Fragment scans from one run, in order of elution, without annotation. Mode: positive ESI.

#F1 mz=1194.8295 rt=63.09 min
563.2639	195
619.3375	254
675.4074	418
729.2911	658
731.4705	605
785.2529	999
787.4860	132
841.3127	895
897.3400	466
953.4138	143

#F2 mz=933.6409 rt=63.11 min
537.6420	36
546.3979	37
727.4679	61
821.5758	42
875.6368	35
877.5513	999
878.3865	44
915.6775	54
916.6084	85
929.5654	60

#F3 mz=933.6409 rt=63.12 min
321.3430	31
663.4929	33
727.4081	43
821.6451	32
877.5442	999
878.5076	49
898.9297	27
903.6388	23
915.8280	63
933.6460	986

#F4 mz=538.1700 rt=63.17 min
149.0465	607
281.0543	352
281.2985	421
282.2822	999
283.0517	366
299.0650	904
299.3090	979
300.0654	465
301.0623	966
417.0390	891

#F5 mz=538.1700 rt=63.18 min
281.2105	316
282.1799	119
283.0712	116
299.2855	57
309.3219	41
447.3864	59
465.4243	55
505.1406	347
519.6563	93
521.1068	999

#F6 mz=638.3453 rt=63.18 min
269.2506	51
283.2655	45
337.0272	61
338.0340	24
393.0894	103
394.0936	78
525.1844	86
526.1885	306
581.2485	136
582.2518	999

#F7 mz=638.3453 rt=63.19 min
353.3503	41
354.4262	39
508.5303	28
526.2856	49
581.2457	166
582.2855	999
583.1993	32
619.7104	30
620.8182	107
621.4584	240

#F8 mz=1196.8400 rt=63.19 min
163.1132	219
219.1764	999
220.1798	413
563.2335	307
564.2360	478
620.3005	350
676.3627	365
677.3659	254
732.4265	367
733.4291	302

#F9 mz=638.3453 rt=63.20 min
353.3017	36
354.3946	33
508.4384	32
526.1517	27
581.1976	149
582.2430	999
583.0266	27
619.5677	35
620.8383	117
621.4414	182

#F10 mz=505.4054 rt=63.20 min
95.0867	287
97.1022	543
109.1025	460
123.1182	333
149.0465	999
151.0437	353
167.0575	421
299.0653	436
301.0624	419
346.9776	512

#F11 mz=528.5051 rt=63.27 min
115.0386	127
143.0418	43
402.4136	40
420.4666	68
423.4287	217
437.4712	59
451.4550	999
510.4193	201
511.4666	310
528.5062	169

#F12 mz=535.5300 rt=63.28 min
149.0465	470
167.0572	233
223.0659	88
254.2507	156
281.0543	433
299.0651	999
308.2979	161
344.9800	230
359.0322	160
415.0411	409

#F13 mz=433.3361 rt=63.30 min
85.1001	217
127.0772	297
141.0779	354
275.1035	594
289.1605	564
293.0495	229
320.9359	261
377.0671	402
414.4618	404
415.4551	999

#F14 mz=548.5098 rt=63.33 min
95.0863	84
151.1466	58
217.1600	62
220.8579	56
265.2570	64
280.2614	58
282.2822	435
284.2976	999
324.3138	67
475.2384	59

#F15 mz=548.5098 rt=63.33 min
265.2127	49
282.2600	502
284.2265	293
306.2188	49
419.3032	83
474.5804	106
475.3892	999
476.3885	47
530.5413	442
531.4399	517

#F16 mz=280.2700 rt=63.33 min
95.0866	64
109.1024	64
114.0926	41
123.1181	48
128.1083	44
165.1655	48
179.1811	38
245.2290	303
263.2397	513
280.2666	999

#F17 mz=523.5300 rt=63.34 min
254.2508	219
267.2825	287
268.2664	999
271.2773	131
281.2984	296
282.2823	982
285.2931	616
296.2979	224
299.3091	614
313.3246	130

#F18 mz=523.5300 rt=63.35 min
267.3287	937
268.2893	205
281.3480	999
285.3310	311
295.3530	240
299.3386	308
432.5223	193
450.4832	418
451.4772	221
505.5979	356

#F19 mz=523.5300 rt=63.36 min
267.3239	942
268.3060	190
281.3235	999
282.3120	195
285.3308	304
295.3388	230
299.3321	334
450.4976	416
451.4792	220
505.5685	341

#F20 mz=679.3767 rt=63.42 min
305.2687	205
321.9946	441
323.2628	999
451.5026	35
479.5786	56
607.5946	59
623.3870	72
660.3293	81
661.7387	537
662.4058	740

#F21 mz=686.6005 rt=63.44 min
413.3152	256
423.3375	94
427.2803	123
429.1467	146
430.1051	181
431.1685	387
441.4346	264
523.4847	999
537.5150	285
668.7250	155

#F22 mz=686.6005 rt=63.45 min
413.3058	358
427.3079	160
429.0706	228
430.1161	156
431.0760	499
441.4185	353
523.4598	999
537.4862	370
668.6055	193
669.5705	180

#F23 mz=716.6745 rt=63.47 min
183.9903	737
378.3404	53
435.3786	497
575.5122	999
609.3625	372
639.3361	69
653.5981	47
698.6234	252
699.4974	90
716.6799	248

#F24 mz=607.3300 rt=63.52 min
95.0865	64
223.0543	75
279.1174	317
280.1207	429
281.1233	199
297.1286	59
298.1323	83
495.2033	56
551.2652	56
607.3284	999

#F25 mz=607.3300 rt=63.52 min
279.0948	311
280.1062	304
335.1740	167
336.1795	282
337.1888	185
494.2344	246
495.2580	198
550.3477	317
551.3331	999
589.6318	245

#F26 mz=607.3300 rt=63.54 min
279.0970	293
280.0988	284
335.1797	159
336.1658	288
337.1720	184
494.2220	209
495.2551	205
550.3073	289
551.3346	999
589.6009	221

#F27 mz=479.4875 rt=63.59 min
111.0924	13
237.2157	14
251.2394	13
387.4679	50
389.4467	57
405.4700	163
407.4500	168
425.4722	999
426.3602	15
461.4977	39

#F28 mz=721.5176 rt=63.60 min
184.0243	999
184.9755	160
353.3063	22
397.3883	23
423.3835	27
437.3469	32
451.4930	21
649.6278	26
703.6823	74
704.6942	19

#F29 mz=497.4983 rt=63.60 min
95.0864	186
109.1022	105
110.1053	70
371.3208	167
384.1464	168
385.1511	301
439.2635	74
440.2105	253
441.2141	999
459.4050	58

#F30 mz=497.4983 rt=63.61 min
353.2144	17
385.1624	16
423.4861	13
425.3990	292
440.2295	52
441.2236	189
442.3281	16
461.4939	23
479.4872	999
480.4948	135

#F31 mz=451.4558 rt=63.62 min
95.0866	630
97.1022	534
109.1023	534
111.1180	309
121.1024	143
123.1181	302
135.1181	152
137.1339	140
397.4078	409
451.4524	999

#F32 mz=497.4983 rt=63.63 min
423.4878	18
424.4257	16
425.4571	282
437.5306	15
440.2802	55
441.2786	207
442.3098	13
461.3989	19
479.5301	999
480.4826	131

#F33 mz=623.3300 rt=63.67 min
117.0112	999
147.0221	147
165.0330	193
323.1805	151
353.1912	296
361.1005	500
387.1528	208
417.1633	847
434.1615	162
623.3252	454

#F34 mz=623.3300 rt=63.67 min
353.1904	15
361.0917	162
387.1238	24
417.1260	999
417.9969	22
434.1471	19
510.2290	16
511.2135	22
566.3435	26
567.2787	73

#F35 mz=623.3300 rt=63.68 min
353.1981	16
361.0983	164
387.2268	25
417.1852	999
434.2356	20
510.2445	15
511.2054	22
566.3671	19
567.3010	73
623.3344	24

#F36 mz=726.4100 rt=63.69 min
352.3562	131
361.2648	137
362.2911	270
363.2881	247
364.2771	756
365.2520	999
366.2403	470
585.7045	146
708.4805	427
709.4580	154

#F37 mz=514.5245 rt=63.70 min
126.0912	51
174.1508	144
271.7499	50
309.0521	138
365.1163	999
367.1496	374
403.0937	164
410.4501	52
459.1584	533
495.2613	65

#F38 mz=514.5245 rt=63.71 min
255.2283	107
349.1917	402
365.2043	774
458.4642	151
459.1711	999
469.4904	132
478.6861	127
496.6061	252
497.4661	737
514.5174	750

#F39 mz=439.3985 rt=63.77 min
95.0866	7
109.1024	6
123.1181	7
137.1335	5
165.1297	6
179.1451	10
233.1557	6
327.0814	65
383.1450	126
439.3983	999

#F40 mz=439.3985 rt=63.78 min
179.1447	212
207.1659	141
233.1975	90
247.2230	91
273.2823	62
303.2798	74
315.3108	79
383.1955	999
384.3386	82
421.4601	190

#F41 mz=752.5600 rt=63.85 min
361.2775	468
362.2805	662
363.2834	453
364.2648	118
365.2684	170
387.2934	480
388.2967	999
389.3001	746
390.2814	115
391.2841	197

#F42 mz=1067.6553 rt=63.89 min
787.3386	73
843.4028	457
899.4665	678
955.5300	999
1011.5919	231
1067.6577	21

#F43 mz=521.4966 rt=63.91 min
95.0866	538
97.1023	564
109.1024	460
111.1181	402
123.1182	345
264.2716	999
265.2750	866
282.2823	254
421.4447	536
449.4400	290

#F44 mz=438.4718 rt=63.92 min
228.1989	700
256.2833	40
363.3747	36
364.3876	35
366.3941	59
383.1941	999
384.3958	232
402.3914	57
419.4456	61
420.3916	212

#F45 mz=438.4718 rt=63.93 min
228.2070	699
228.8902	39
364.4200	35
366.3269	42
383.2164	999
384.3487	238
402.4555	49
419.4970	42
420.4375	200
421.5031	36

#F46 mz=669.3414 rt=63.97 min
277.2853	109
295.2742	799
296.0625	17
340.0789	244
624.4056	12
649.9397	19
651.1026	76
652.2941	999

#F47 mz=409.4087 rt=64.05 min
95.0866	117
97.1023	94
109.1024	92
111.1181	64
123.1182	60
137.1339	40
153.1290	27
337.3502	51
355.3608	583
409.4084	999

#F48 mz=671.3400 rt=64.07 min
295.2193	343
296.2820	139
297.2596	192
340.0760	43
341.1038	55
341.9806	159
615.4587	46
652.6642	113
654.2054	999
654.8777	44

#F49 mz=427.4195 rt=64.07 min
95.0866	987
109.1023	999
121.1026	490
123.1183	723
135.1181	743
137.1339	973
149.1338	482
163.1498	712
312.9262	404
409.3877	748

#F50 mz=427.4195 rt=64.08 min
185.1572	19
231.1584	27
247.1591	42
303.3509	21
315.3292	27
329.1748	28
337.3318	22
355.3435	150
409.4012	999
410.2881	36

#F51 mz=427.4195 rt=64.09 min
109.0758	20
135.1105	21
178.9910	30
247.1002	36
261.1151	48
329.2772	47
355.3512	177
371.3939	18
409.4481	999
410.4100	40

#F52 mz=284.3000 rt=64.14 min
102.0120	34
111.1243	33
150.0825	33
214.1352	48
248.2234	202
249.2397	474
256.3166	61
266.2646	289
267.2201	999
284.3023	354

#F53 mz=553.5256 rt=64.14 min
97.1026	218
284.2908	284
297.3034	344
314.3309	266
391.3632	340
424.4105	248
427.3831	259
441.2137	202
481.4294	286
497.2780	999

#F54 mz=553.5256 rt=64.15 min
282.2810	12
297.2385	16
409.4380	13
424.5135	40
463.5442	34
481.4613	167
496.3249	18
497.2933	89
535.5117	999
536.3926	24

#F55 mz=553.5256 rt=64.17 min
297.3453	14
311.3189	15
423.4663	23
424.4491	47
463.4265	33
481.4624	156
496.3120	17
497.2953	109
535.5028	999
536.5100	33

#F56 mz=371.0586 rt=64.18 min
129.0447	38
194.9817	206
259.1872	84
268.8230	46
294.9196	113
299.2132	62
310.9529	86
328.9739	999
353.0111	253
355.0348	159

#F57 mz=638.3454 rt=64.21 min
283.2634	17
337.0280	39
338.0299	16
393.0903	89
394.0943	77
470.1295	17
525.1836	83
526.1886	262
581.2477	144
582.2519	999

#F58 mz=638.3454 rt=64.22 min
395.4536	26
526.3208	24
565.6704	34
566.6548	17
581.3571	167
582.3165	999
583.2303	26
619.7330	30
620.8240	105
621.4384	252

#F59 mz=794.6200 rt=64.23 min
184.0579	454
184.8472	11
614.7113	11
651.6003	42
652.7759	121
653.6227	999
654.3154	45
699.3445	12
777.8024	12

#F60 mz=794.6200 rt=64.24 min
184.0031	460
614.6241	12
651.5972	40
652.8224	143
653.5937	999
654.7571	12
735.5255	11
777.6539	15

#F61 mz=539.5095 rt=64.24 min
254.2515	108
255.2540	123
281.2993	84
282.2824	579
283.2854	999
284.2885	390
299.3092	230
300.3121	399
301.3152	171
311.3163	174

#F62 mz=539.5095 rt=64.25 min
281.2692	155
282.2448	240
283.2472	84
299.2722	42
300.3408	62
310.2958	47
467.4390	43
520.7287	90
521.5260	999
522.1929	55

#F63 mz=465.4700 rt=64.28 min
109.0467	36
111.0754	35
283.2704	41
375.4059	94
391.3833	91
393.3965	189
411.4110	516
429.4402	233
447.4583	588
465.4665	999

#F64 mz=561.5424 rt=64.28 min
254.2504	22
271.2772	16
281.2986	280
282.2826	999
299.3094	606
305.2987	317
306.2828	946
323.3095	582
334.3137	22
543.5298	22

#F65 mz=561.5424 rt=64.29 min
281.3258	780
282.2992	205
291.1659	21
299.3278	276
305.3254	999
306.2986	173
323.3218	307
477.4235	59
543.5786	255
544.5537	25

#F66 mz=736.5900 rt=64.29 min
125.0012	19
184.0754	999
185.0790	258
186.0797	108

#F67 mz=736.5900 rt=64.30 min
184.0299	999
185.0256	265
186.0187	107
497.4425	11

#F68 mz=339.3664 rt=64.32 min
95.0867	59
97.1023	999
109.1024	34
111.1181	435
121.1027	10
123.1180	15
125.1338	60
227.2384	13
285.2819	42
339.3670	145

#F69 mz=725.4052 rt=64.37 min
269.2675	35
339.9918	214
351.3218	999
361.2781	274
362.2388	281
364.2214	879
365.2337	616
666.4457	40
707.4824	486
708.4349	654

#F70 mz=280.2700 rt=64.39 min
95.0867	177
109.1024	176
114.0927	100
123.1183	119
128.1084	93
149.1342	94
165.1656	92
245.2292	585
263.2398	770
280.2668	999

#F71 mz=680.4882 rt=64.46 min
309.3054	568
310.2043	999
311.2541	413
322.0887	188
423.4213	208
536.5123	245
621.4048	686
624.3979	493
662.7023	934
663.6006	604

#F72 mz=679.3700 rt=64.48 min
95.0865	133
97.1027	69
109.1021	94
115.0880	69
121.1026	42
184.0750	176
309.2820	937
310.2854	999
525.1064	47
567.3124	93

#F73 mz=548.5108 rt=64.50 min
95.0866	60
97.1023	53
121.1026	43
135.1182	43
247.2446	97
264.2716	74
265.2556	120
282.2823	343
284.2977	999
530.4717	110

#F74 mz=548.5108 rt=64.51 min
247.2663	50
265.2740	98
282.2874	999
283.1274	35
284.3060	737
284.9062	40
464.4673	53
475.4777	56
530.5603	757
531.5543	51

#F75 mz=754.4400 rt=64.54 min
340.0274	188
361.3878	125
362.4214	406
379.4622	391
380.4116	999
392.4378	89
613.5726	286
735.8960	92
736.7921	213
737.4818	433

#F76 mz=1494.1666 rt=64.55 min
734.6064	929
748.5991	151
760.6206	999
761.6486	22
774.7672	146
819.9532	13
845.8114	14
917.7701	88
943.7368	63
1435.2839	70

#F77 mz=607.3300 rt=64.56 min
95.0866	78
223.0543	97
279.1176	440
280.1210	593
281.1236	293
297.1284	71
298.1315	107
495.2021	74
551.2661	72
607.3286	999

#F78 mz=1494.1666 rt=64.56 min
733.7361	20
734.6293	881
748.6750	132
760.6541	999
774.7124	121
884.6974	19
917.6982	51
943.6356	62
1434.6946	15
1435.3523	45

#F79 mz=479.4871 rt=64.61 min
237.2396	16
387.4442	52
389.4433	35
405.4395	169
407.4500	59
425.4464	999
426.0598	39
443.5174	15
461.4844	59
462.5250	15

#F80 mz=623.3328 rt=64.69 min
117.0113	999
165.0330	172
215.0854	143
323.1804	140
331.0894	135
353.1913	279
361.1005	488
387.1529	221
417.1634	836
623.3283	153

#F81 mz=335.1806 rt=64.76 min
205.0905	48
213.1166	80
215.1312	74
223.0417	235
243.1615	461
271.1917	455
277.1396	103
279.0821	999
281.1522	78
305.3102	41

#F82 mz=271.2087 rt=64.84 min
121.1566	62
158.1470	64
159.0547	387
173.2046	36
187.0677	31
199.2567	36
213.2128	29
215.1283	999
253.2013	60
254.2855	82

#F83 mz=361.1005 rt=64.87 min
146.9559	192
158.9737	29
164.9810	100
210.9783	69
215.1775	36
222.9991	61
279.0944	290
305.0226	999
331.0768	194
343.1585	20

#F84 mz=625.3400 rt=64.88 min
354.2075	17
361.0855	108
362.0764	141
363.0650	101
372.1973	12
388.1082	21
389.1709	15
417.1380	491
418.1613	999
419.1385	767

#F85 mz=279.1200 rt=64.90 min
159.1506	39
187.1445	77
193.1208	30
199.1245	35
205.0485	111
215.1284	302
221.1052	21
223.0360	999
225.0930	30
261.1505	34

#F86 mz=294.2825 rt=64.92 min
109.1283	145
123.1382	117
182.1443	355
196.2043	202
233.2231	118
259.2765	429
263.2720	130
265.2522	416
276.3138	485
277.2101	999

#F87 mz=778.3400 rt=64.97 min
364.2949	231
387.3188	108
389.3459	152
390.2706	317
392.2921	209
637.5497	999
743.6599	97
759.9652	96
760.6124	211
761.2656	96

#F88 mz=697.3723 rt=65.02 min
305.3767	202
323.3226	999
340.0297	239
427.3808	53
573.6115	136
585.4365	53
641.4884	402
679.0280	99
679.8881	542
680.5104	554

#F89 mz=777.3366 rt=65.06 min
184.1187	113
365.3366	61
390.3194	122
391.4082	133
392.3636	211
393.3376	158
636.7739	53
717.5222	70
758.7540	67
760.1864	999

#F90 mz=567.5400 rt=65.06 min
159.0822	515
177.0928	293
215.0858	152
215.1453	999
241.0650	237
259.0761	276
279.1172	171
297.1276	223
315.1392	204
361.1003	218

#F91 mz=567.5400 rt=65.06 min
215.1404	109
282.2674	65
297.0787	89
315.0855	65
361.0715	287
485.2598	101
495.5694	65
503.3343	121
511.1857	356
549.5173	999

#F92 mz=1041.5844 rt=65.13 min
521.2768	231
655.9097	488
813.7059	281
885.4277	242
936.7239	196
1011.6879	278
1013.5198	286
1015.6385	915
1023.6580	999
1024.8185	322

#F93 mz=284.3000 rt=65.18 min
157.1755	39
158.1945	84
199.1852	37
213.2731	36
247.2022	76
248.2399	365
249.2494	586
256.2335	110
266.2361	654
267.2405	999

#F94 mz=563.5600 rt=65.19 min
209.1195	35
237.1146	35
280.2670	42
281.2985	190
282.2823	990
299.3091	305
307.3143	204
308.2980	999
310.3136	41
325.3247	303

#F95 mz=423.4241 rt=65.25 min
95.0866	124
97.1023	105
109.1024	93
111.1181	68
123.1181	66
137.1339	39
139.1131	28
351.3657	39
369.3765	563
423.4240	999

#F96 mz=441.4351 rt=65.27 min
147.0690	19
233.2114	31
234.1896	45
235.1819	31
329.2470	30
369.3685	208
384.3055	51
385.2377	235
423.4517	999
424.4212	33

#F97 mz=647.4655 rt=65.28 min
147.1186	92
189.1659	53
291.1178	76
347.1809	249
385.2335	51
403.2442	44
441.2969	316
442.3000	65
591.4031	79
647.4659	999

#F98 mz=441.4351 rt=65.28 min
233.1350	37
234.1025	36
235.1499	30
329.2816	36
369.3767	187
384.2539	35
385.2493	206
423.4272	999
424.3379	27
441.4353	124

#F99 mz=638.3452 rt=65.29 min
95.0870	24
337.0275	36
393.0903	77
394.0934	93
475.4554	56
476.4590	42
525.1849	72
526.1887	280
581.2482	127
582.2518	999

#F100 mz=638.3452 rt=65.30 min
423.4558	55
526.2073	38
547.4929	39
565.5117	329
566.5243	236
581.3006	188
582.2838	999
619.5777	163
620.7172	205
621.4583	143

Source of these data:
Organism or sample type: Mus musculus
Instrument: LTQ Orbitrap Velos
Preparation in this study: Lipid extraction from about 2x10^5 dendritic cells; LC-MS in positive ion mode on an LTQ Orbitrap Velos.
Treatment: untreated
Material: dendritic cells
Time: 0 h
Method: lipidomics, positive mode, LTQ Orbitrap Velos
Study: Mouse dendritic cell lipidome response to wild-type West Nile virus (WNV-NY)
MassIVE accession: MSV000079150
